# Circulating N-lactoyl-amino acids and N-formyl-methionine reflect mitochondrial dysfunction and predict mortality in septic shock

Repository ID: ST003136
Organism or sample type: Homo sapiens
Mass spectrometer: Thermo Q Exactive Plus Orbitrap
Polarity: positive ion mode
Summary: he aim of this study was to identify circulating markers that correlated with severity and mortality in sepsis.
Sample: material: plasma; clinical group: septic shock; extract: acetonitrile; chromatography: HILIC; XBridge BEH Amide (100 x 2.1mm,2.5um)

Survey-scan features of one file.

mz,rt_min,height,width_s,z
101.079,1.87,1.8e7,11,1
381.367,1.87,2.9e6,8,1
245.070,1.89,2.1e7,13,1
330.137,1.89,2.0e6,16,1
140.107,1.89,1.7e6,10,1
762.233,1.91,2.5e6,9,1
207.059,1.93,1.1e7,17,1
144.085,1.93,3.1e6,5,-
100.076,1.95,1.0e8,8,-
123.055,1.97,8.7e6,12,1
300.201,1.99,4.3e6,15,1
239.149,1.99,3.1e6,13,-
143.084,1.99,2.2e6,7,-
283.175,1.99,2.1e6,15,1
388.254,2.01,6.4e6,16,1
264.196,2.03,5.3e7,19,1
344.228,2.03,7.4e6,15,1
432.280,2.03,3.8e6,17,1
201.134,2.03,2.0e6,12,1
126.091,2.03,1.8e6,6,-
143.082,2.05,1.0e8,12,1
301.060,2.05,3.6e7,20,1
115.050,2.05,2.8e6,14,-
165.063,2.05,2.5e6,10,1
818.222,2.05,2.4e6,19,1
476.306,2.05,2.0e6,19,-
185.128,2.07,2.0e7,13,1
116.071,2.20,2.2e6,10,1
540.152,2.20,1.8e6,36,1
492.191,2.22,2.9e6,27,1
220.060,2.22,1.6e6,17,1
240.159,2.24,5.3e7,19,1
205.122,2.24,7.0e6,17,-
879.313,2.24,5.9e6,8,1
222.149,2.24,3.8e6,19,-
153.066,2.28,3.0e7,15,1
316.248,2.30,5.2e6,22,1
522.355,2.30,3.1e6,24,1
463.232,2.30,2.4e6,31,1
127.087,2.30,1.8e6,7,1
362.151,2.34,1.3e8,13,1
300.147,2.34,7.6e6,12,1
520.339,2.34,3.5e6,27,1
496.339,2.36,6.0e6,23,1
314.232,2.36,5.7e6,26,-
597.287,2.36,4.7e6,44,1
136.039,2.36,2.6e6,11,1
420.204,2.36,2.5e6,8,1
241.093,2.36,1.7e6,12,1
151.061,2.38,2.4e6,11,1
388.196,2.48,2.1e6,25,1
250.180,2.61,4.5e7,12,1
130.065,2.67,4.8e6,8,-
493.208,2.67,2.7e6,24,1
533.325,2.69,7.6e6,30,-
291.235,2.77,1.4e7,20,-
310.201,2.77,4.5e6,20,1
358.258,2.77,2.1e6,21,1
516.298,2.77,1.9e6,30,-
432.310,2.77,1.7e6,34,1
91.054,2.79,9.3e6,10,1
136.112,2.79,7.9e6,10,1
119.085,2.79,3.5e6,10,1
534.328,2.79,2.3e6,30,-
128.082,2.81,6.5e6,9,1
280.190,2.83,5.0e6,10,1
154.097,2.83,1.7e6,12,1
288.217,2.85,8.8e6,20,-
292.239,2.85,2.2e6,20,-
247.108,2.87,1.5e8,27,1
201.102,2.87,1.4e7,27,1
229.097,2.87,1.1e7,27,-
205.097,2.87,8.8e6,27,1
190.050,2.92,2.4e7,16,1
188.070,2.92,9.2e6,28,1
159.092,2.92,6.4e6,27,1
130.065,2.92,5.4e6,20,1
236.164,2.94,4.4e6,11,1
269.089,2.96,2.4e7,19,1
285.063,2.96,5.4e6,19,1
286.144,3.02,6.2e6,12,1
151.061,3.02,2.0e6,13,1
136.062,3.04,2.7e6,11,1
105.034,3.08,1.7e6,21,1
180.065,3.08,1.7e6,21,-
286.201,3.12,9.1e6,13,1
421.146,3.12,2.3e6,11,1
247.144,3.16,4.3e6,12,1
114.026,3.22,1.9e6,5,-
248.164,3.24,1.0e7,7,1
114.070,3.26,9.0e6,8,1
136.048,3.26,6.6e6,10,1
249.107,3.26,2.9e6,8,1
114.066,3.30,1.5e9,12,1
227.125,3.30,2.2e8,9,1
115.069,3.30,6.8e7,12,1
115.063,3.30,1.7e7,12,1
228.122,3.30,4.8e6,9,1
300.155,3.32,3.6e6,9,1
339.141,3.32,2.4e6,10,1
114.071,3.33,8.1e6,9,1
114.052,3.33,1.6e6,12,-
166.072,3.37,8.6e6,9,1
426.321,3.37,1.8e6,22,1
312.130,3.39,3.1e6,9,1
115.050,3.43,3.0e6,6,1
142.086,3.43,2.4e6,11,1
416.191,3.45,1.5e7,18,1
260.186,3.45,1.0e7,8,1
247.092,3.45,3.2e6,8,1
159.117,3.45,2.7e6,17,-
116.107,3.49,2.8e6,6,1
102.128,3.55,2.7e6,6,1
181.053,3.57,8.0e6,9,1
150.112,3.57,1.7e6,6,-
363.144,3.59,6.0e6,15,1
112.051,3.59,5.7e6,8,1
381.154,3.59,1.8e6,18,1
245.150,3.61,4.7e6,6,1
182.067,3.61,2.5e6,8,1
414.300,3.63,4.3e6,6,1
547.304,3.63,3.8e6,6,1
432.310,3.63,2.6e6,5,1
338.050,3.63,2.4e6,19,-
464.191,3.63,2.3e6,7,1
259.104,3.63,2.2e6,7,1
243.134,3.65,8.9e6,8,1
340.047,3.65,1.8e6,18,-
265.118,3.67,4.3e8,6,1
130.050,3.67,4.9e7,6,1
248.092,3.67,1.2e7,6,1
91.054,3.67,1.1e7,6,1
84.044,3.67,1.1e7,6,1
247.108,3.67,8.4e6,6,1
129.066,3.67,7.3e6,6,1
147.076,3.67,5.0e6,6,1
713.066,3.67,3.6e6,19,1
711.069,3.67,2.7e6,19,1
150.091,3.67,2.7e6,6,1
168.102,3.67,2.4e6,6,1
332.243,3.67,1.8e6,8,1
287.100,3.67,1.6e6,6,1
256.154,3.69,1.4e7,6,1
136.076,3.69,4.2e6,5,1
280.154,3.69,2.1e6,8,1
313.085,3.71,5.4e7,6,1
302.123,3.71,2.4e6,7,1
304.212,3.73,4.0e6,8,1
240.102,3.73,2.1e6,9,1
100.051,3.73,1.8e6,8,-
182.048,3.73,1.8e6,6,-
169.061,3.75,3.0e6,8,1
130.061,3.77,4.5e6,7,1
196.060,3.77,4.5e6,6,1
448.305,3.77,3.6e6,7,1
430.295,3.77,3.4e6,6,1
175.071,3.77,1.8e6,6,1
271.092,3.77,1.7e6,7,1
121.028,3.78,1.2e7,6,1
466.316,3.78,1.0e7,7,1
483.343,3.78,2.7e6,7,1
125.096,3.78,1.7e6,3,1
255.226,3.80,3.4e7,7,1
625.442,3.80,1.4e7,6,1
286.140,3.80,1.3e7,7,1
424.244,3.80,7.1e6,8,1
323.171,3.80,1.8e6,16,1
488.298,3.80,1.7e6,7,1
160.133,3.82,2.9e8,7,1
142.123,3.82,5.0e7,7,1
143.107,3.82,6.8e6,8,1
143.126,3.82,4.4e6,7,1
124.112,3.82,2.8e6,6,1
146.027,3.84,1.6e7,7,1
346.064,3.86,1.4e7,7,1
246.170,3.86,9.4e6,11,1
266.139,3.86,2.7e6,7,1
348.135,3.88,2.8e6,14,1
430.316,3.90,1.9e6,6,1
134.027,3.94,2.2e6,7,1
100.076,3.96,3.0e6,6,1
329.132,3.96,2.2e6,9,1
263.103,3.96,1.9e6,9,1
244.154,4.03,2.1e6,7,1
205.097,4.07,7.1e7,7,1
188.071,4.07,5.7e7,7,1
227.079,4.07,5.0e6,7,1
159.092,4.07,3.1e6,7,-
243.053,4.07,2.6e6,7,1
166.086,4.10,4.2e8,5,1
160.133,4.10,2.8e7,5,1
175.071,4.10,2.2e7,8,1
121.084,4.10,2.0e7,6,1
265.118,4.10,6.3e6,6,1
114.066,4.10,5.8e6,12,-
118.065,4.10,4.6e6,5,1
149.060,4.10,4.5e6,5,1
131.049,4.10,4.3e6,5,1
146.060,4.10,2.1e6,7,1
255.226,4.10,1.9e6,5,1
144.081,4.10,1.6e6,7,1
120.081,4.12,2.2e8,7,1
103.054,4.12,1.5e7,7,1
259.049,4.12,1.4e7,6,1
231.074,4.12,7.3e6,7,1
94.065,4.12,2.9e6,8,1
107.049,4.12,2.6e6,7,1
136.076,4.12,2.3e6,6,1
192.105,4.12,2.1e6,7,1
167.084,4.12,1.6e6,7,-
91.054,4.12,1.6e6,5,1
209.092,4.14,2.7e7,7,1
235.173,4.14,2.5e7,6,1
192.065,4.14,6.5e6,7,1
166.081,4.14,1.9e6,6,-
232.154,4.16,2.0e7,8,1
86.096,4.16,7.0e6,5,-
86.060,4.16,3.7e6,6,-
160.097,4.16,3.2e6,6,1
281.113,4.16,3.0e6,6,1
591.317,4.18,6.2e6,7,1
564.243,4.18,1.8e6,5,1
416.191,4.20,4.5e6,6,1
446.259,4.20,2.4e6,6,1
421.146,4.20,1.7e6,7,1
154.061,4.20,1.6e6,5,-
246.108,4.22,1.2e7,7,1
402.233,4.24,3.5e6,6,1
132.102,4.26,1.3e8,7,1
133.105,4.26,8.8e6,7,1
358.207,4.26,4.8e6,6,1
87.100,4.26,2.8e6,7,-
314.181,4.28,7.4e6,6,1
667.275,4.28,4.7e6,6,1
150.077,4.28,3.4e6,7,1
319.136,4.28,2.4e6,6,1
297.154,4.28,2.3e6,6,1
86.096,4.30,4.5e7,5,1
536.181,4.30,4.3e7,8,1
558.163,4.30,6.8e6,11,1
212.103,4.30,2.1e6,6,1
594.234,4.32,7.5e6,7,1
253.128,4.34,7.0e6,6,1
270.155,4.34,5.6e6,6,1
275.110,4.34,3.2e6,6,1
481.132,4.36,1.1e7,7,1
241.070,4.36,8.8e6,7,2
276.180,4.36,2.4e6,6,1
115.087,4.36,1.6e6,9,1
202.119,4.38,1.2e7,11,1
220.118,4.38,1.0e7,6,1
133.061,4.38,6.7e6,7,1
143.081,4.38,5.0e6,15,1
242.100,4.38,2.7e6,6,1
246.108,4.40,2.2e7,7,1
209.102,4.40,7.0e6,5,1
231.084,4.40,3.5e6,5,1
100.076,4.42,2.7e7,6,1
160.097,4.42,9.6e6,6,1
182.079,4.42,2.3e6,6,1
159.149,4.44,2.0e6,8,1
132.102,4.46,7.6e7,7,1
86.096,4.46,4.0e7,7,1
130.086,4.46,1.3e7,7,1
87.100,4.46,2.4e6,7,-
84.081,4.46,2.2e6,7,1
148.097,4.48,2.2e6,6,1
244.079,4.52,1.1e7,8,1
204.087,4.52,3.5e6,8,1
86.060,4.54,3.3e7,5,1
146.081,4.54,1.5e7,5,1
168.063,4.54,6.7e6,5,1
139.050,4.54,5.3e6,6,1
222.097,4.54,2.0e6,7,1
102.055,4.54,1.9e6,4,-
114.055,4.54,1.8e6,6,1
128.071,4.54,1.6e6,5,-
150.058,4.56,1.2e8,6,1
104.107,4.56,7.7e7,4,-
133.032,4.56,4.0e7,6,1
218.139,4.56,3.2e7,6,1
86.060,4.56,2.3e7,4,1
221.157,4.56,2.1e7,6,1
104.053,4.56,1.4e7,6,1
558.162,4.56,5.6e6,7,1
148.043,4.56,2.0e6,5,-
259.094,4.59,4.0e6,5,1
275.068,4.59,2.5e6,5,-
481.132,4.61,6.3e7,7,1
254.139,4.61,6.2e7,5,1
503.114,4.61,3.7e6,7,1
374.035,4.61,1.8e6,7,1
241.070,4.63,6.3e7,7,2
242.067,4.63,4.9e6,7,2
257.147,4.63,2.5e6,8,1
118.086,4.65,3.8e8,8,1
261.181,4.65,5.5e7,6,1
235.165,4.65,3.8e7,6,1
119.090,4.65,2.0e7,8,1
221.186,4.65,1.8e7,8,1
536.181,4.65,1.2e7,12,1
140.068,4.65,6.4e6,8,1
166.084,4.65,4.1e6,7,1
283.163,4.65,1.7e6,8,1
144.102,4.67,3.0e8,8,1
104.107,4.67,1.7e8,6,-
287.196,4.67,3.1e7,6,1
247.201,4.67,2.9e7,7,1
145.105,4.67,2.3e7,8,1
130.086,4.67,7.5e6,7,1
86.096,4.69,3.6e6,8,-
202.155,4.73,4.7e6,6,1
176.139,4.73,3.0e6,7,1
104.107,4.77,2.7e8,9,1
182.081,4.79,1.1e8,7,1
165.055,4.79,2.4e7,7,1
136.076,4.79,2.2e7,7,1
123.044,4.79,7.7e6,6,1
119.049,4.79,4.0e6,7,1
147.044,4.79,3.6e6,7,1
91.054,4.79,2.4e6,7,1
241.079,4.81,5.3e6,6,1
219.097,4.81,2.8e6,7,1
72.081,4.81,2.8e6,4,-
138.055,4.83,4.4e7,6,1
350.084,4.83,8.7e6,6,1
259.094,4.83,7.1e6,11,1
509.176,4.83,4.7e6,6,1
275.068,4.83,4.2e6,12,1
246.108,4.83,3.1e6,7,1
418.186,4.83,1.9e6,7,1
345.129,4.85,4.6e6,7,1
152.071,4.85,4.3e6,7,1
366.058,4.85,3.3e6,6,1
119.016,4.85,2.2e6,6,1
328.102,4.85,2.2e6,6,1
180.088,4.85,1.8e6,7,1
445.181,4.87,6.2e6,5,1
148.097,4.87,2.3e6,6,1
110.060,4.87,1.9e6,6,1
143.081,4.87,1.6e6,11,-
160.097,4.89,4.8e7,6,1
354.191,4.89,5.9e6,6,1
212.103,4.89,3.0e6,6,1
228.098,4.89,2.6e6,6,1
218.150,4.89,2.2e6,6,1
155.081,4.89,1.8e6,6,1
126.022,4.91,8.7e7,7,1
254.138,4.91,3.1e7,8,1
72.081,4.91,2.0e7,5,1
259.086,4.91,6.8e6,8,1
145.133,4.93,1.0e7,6,1
251.036,4.93,2.5e6,6,1
148.004,4.93,1.6e6,15,-
171.076,4.95,1.1e7,6,1
86.096,4.95,7.5e6,7,1
104.071,4.97,1.0e7,6,1
85.028,4.97,4.0e6,4,-
226.105,4.97,2.5e6,6,1
432.186,4.97,1.7e6,7,1
204.123,4.99,4.3e8,8,1
207.142,4.99,4.5e7,8,1
407.238,4.99,6.2e6,5,1
70.065,4.99,5.0e6,4,-
432.270,5.01,2.3e6,5,-
116.071,5.02,9.1e8,5,1
229.154,5.02,5.5e7,7,1
141.066,5.02,4.0e7,6,-
137.071,5.02,2.7e7,5,1
95.060,5.02,5.6e6,6,1
117.068,5.02,3.9e6,7,1
246.095,5.02,3.5e6,5,-
130.086,5.04,3.2e7,9,1
70.065,5.04,2.7e7,9,1
211.069,5.04,5.9e6,5,-
84.081,5.04,3.3e6,9,1
226.068,5.04,3.2e6,5,-
233.063,5.04,2.6e6,6,-
212.103,5.04,2.5e6,6,-
638.182,5.04,1.7e6,7,2
117.074,5.06,5.8e7,8,1
118.086,5.06,9.5e6,14,-
116.067,5.06,5.8e6,6,1
199.069,5.06,3.5e6,5,-
224.113,5.06,3.5e6,7,1
116.076,5.06,2.7e6,8,-
288.084,5.06,2.6e6,6,1
288.051,5.06,2.0e6,8,1
116.077,5.06,1.9e6,7,-
205.068,5.08,1.4e8,7,1
186.112,5.08,7.0e6,9,1
241.154,5.08,6.5e6,7,1
116.066,5.08,5.8e6,8,1
174.087,5.08,5.2e6,10,1
481.132,5.08,1.9e6,10,1
271.047,5.10,6.3e6,6,1
190.059,5.10,3.6e6,6,1
116.065,5.10,1.9e6,10,1
380.206,5.12,1.8e7,7,1
240.095,5.12,6.6e6,6,1
